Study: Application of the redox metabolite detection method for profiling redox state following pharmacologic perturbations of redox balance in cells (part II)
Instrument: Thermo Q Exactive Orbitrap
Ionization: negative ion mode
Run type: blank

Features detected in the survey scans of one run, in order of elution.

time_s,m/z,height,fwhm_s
898,134.973,1.8e4,15
898,370.873,1.7e4,31
898,194.940,1.6e4,18
898,112.040,1.6e4,18
898,121.066,1.6e4,13
898,210.918,1.5e4,9
898,93.018,1.4e4,9
898,112.999,1.3e4,9
900,224.948,2.7e4,26
900,223.077,1.8e4,31
900,117.056,1.6e4,20
900,248.922,1.5e4,7
902,173.978,1.9e4,15
902,198.990,1.9e4,77
902,256.911,1.7e4,12
902,153.031,1.5e4,13
904,155.072,2.2e4,24
904,252.944,2.0e4,13
904,74.033,1.9e4,46
904,88.040,1.9e4,24
904,127.004,1.8e4,11
904,114.020,1.7e4,13
904,300.905,1.4e4,11
907,296.883,3.0e4,8
907,190.919,2.7e4,94
907,372.877,2.0e4,8
907,312.915,1.8e4,5
907,208.935,1.6e4,13
907,278.890,1.4e4,4
907,308.058,1.4e4,10
907,286.889,1.3e4,24
909,274.925,2.5e4,10
909,131.071,2.1e4,13
909,119.035,1.8e4,28
909,158.935,1.7e4,15
909,333.880,1.7e4,17
909,382.866,1.7e4,11
909,281.907,1.5e4,9
909,212.951,1.5e4,15
909,428.826,1.5e4,13
909,224.907,1.4e4,11
909,245.039,1.3e4,11
911,173.082,2.4e4,66
911,127.040,2.2e4,74
911,105.056,2.0e4,18
911,291.895,1.7e4,7
911,114.952,1.4e4,13
913,199.098,2.9e4,68
913,136.962,2.1e4,28
913,320.898,1.6e4,15
913,166.041,1.6e4,9
913,227.129,1.5e4,6
913,410.837,1.3e4,9
913,286.013,1.3e4,13
913,292.906,1.3e4,7
913,330.913,1.3e4,9
915,284.268,1.8e4,27
915,370.874,1.6e4,18
915,97.030,1.5e4,9
915,290.030,1.4e4,15
918,210.918,1.8e4,20
918,74.025,1.7e4,18
918,297.886,1.5e4,12
918,281.907,1.5e4,13
920,336.867,2.7e4,6
920,224.083,2.6e4,11
920,416.841,1.6e4,7
920,289.897,1.6e4,24
920,198.955,1.6e4,11
920,134.982,1.5e4,28
920,372.858,1.4e4,8
920,225.150,1.3e4,11
920,411.959,1.3e4,7
922,127.004,1.6e4,13
924,93.019,2.7e4,24
924,88.040,2.0e4,11
924,278.891,1.6e4,11
924,133.985,1.5e4,20
924,264.896,1.3e4,12
926,166.041,1.9e4,11
926,105.046,1.8e4,61
926,134.973,1.6e4,20
926,370.861,1.6e4,8
926,123.009,1.6e4,9
926,298.047,1.3e4,15
929,248.973,3.0e4,13
929,300.894,2.3e4,11
929,170.082,1.8e4,72
929,133.014,1.6e4,11
929,300.905,1.5e4,22
929,208.935,1.3e4,33
931,168.013,2.4e4,22
931,119.035,2.0e4,13
931,199.134,1.9e4,13
931,240.143,1.3e4,9
933,143.035,2.4e4,26
933,164.036,2.1e4,11
933,414.846,1.9e4,10
933,201.113,1.9e4,13
933,164.940,1.6e4,15
933,251.165,1.4e4,10
933,105.056,1.3e4,9
935,183.103,2.9e4,293
935,198.005,2.5e4,96
935,177.129,2.0e4,15
935,344.854,2.0e4,21
935,117.056,1.7e4,24
935,364.844,1.4e4,4
935,92.026,1.4e4,11
935,103.999,1.3e4,9
937,372.877,2.0e4,9
937,232.900,2.0e4,10
937,135.945,1.9e4,33
937,134.982,1.7e4,15
937,464.992,1.6e4,15
937,156.949,1.6e4,13
937,286.013,1.4e4,9
937,332.897,1.3e4,8
940,126.031,2.2e4,26
940,100.040,2.1e4,158
940,316.883,2.0e4,28
940,338.897,1.9e4,9
940,300.917,1.5e4,28
940,236.174,1.4e4,25
940,141.056,1.3e4,9
942,255.901,2.2e4,11
942,114.952,1.9e4,15
942,136.962,1.9e4,18
942,292.906,1.8e4,10
942,153.031,1.6e4,11
942,156.067,1.6e4,9
942,304.901,1.5e4,31
942,236.915,1.4e4,9
942,242.914,1.3e4,14
944,224.948,2.7e4,48
944,194.940,1.8e4,24
944,312.915,1.8e4,8
944,245.039,1.6e4,9
944,127.004,1.6e4,24
944,227.129,1.6e4,29
944,93.019,1.5e4,9
944,130.096,1.3e4,13
946,82.030,1.3e4,9
946,159.030,1.3e4,11
948,306.898,2.5e4,13
948,86.025,2.0e4,112
948,72.993,1.9e4,11
948,459.327,1.9e4,18
948,211.134,1.5e4,26
948,133.985,1.4e4,15
948,306.885,1.4e4,9
948,378.874,1.4e4,11
948,170.102,1.4e4,9
948,118.009,1.3e4,13
950,239.950,2.3e4,7
950,88.040,2.3e4,68
950,134.973,2.1e4,18
950,212.950,2.0e4,13
950,213.999,1.7e4,13
950,284.268,1.5e4,11
950,312.910,1.5e4,7
950,151.077,1.4e4,15
950,300.885,1.4e4,12
950,232.937,1.3e4,15
953,221.182,1.8e4,25
953,240.946,1.7e4,46
953,83.014,1.7e4,28
953,174.041,1.6e4,9
953,123.056,1.6e4,18
953,93.018,1.6e4,11
953,149.010,1.4e4,22
953,315.885,1.3e4,9
953,198.955,1.3e4,18
955,141.056,1.9e4,9
955,114.020,1.9e4,107
955,238.889,1.9e4,28
955,123.045,1.6e4,18
955,251.947,1.5e4,13
955,370.874,1.5e4,26
957,256.911,2.5e4,9
957,153.092,2.4e4,77
957,428.826,1.6e4,18
957,126.020,1.5e4,9
957,173.978,1.5e4,15
959,137.025,2.7e4,66
959,154.088,2.6e4,118
959,316.882,2.0e4,7
959,265.164,2.0e4,7
959,213.143,1.5e4,18
959,278.890,1.5e4,11
959,82.030,1.4e4,11
959,251.165,1.4e4,13
959,132.868,1.3e4,22
961,364.844,2.1e4,4
961,139.077,1.6e4,11
961,173.958,1.6e4,22
961,163.077,1.5e4,18
961,247.170,1.4e4,8
961,180.067,1.3e4,9
961,150.960,1.3e4,9
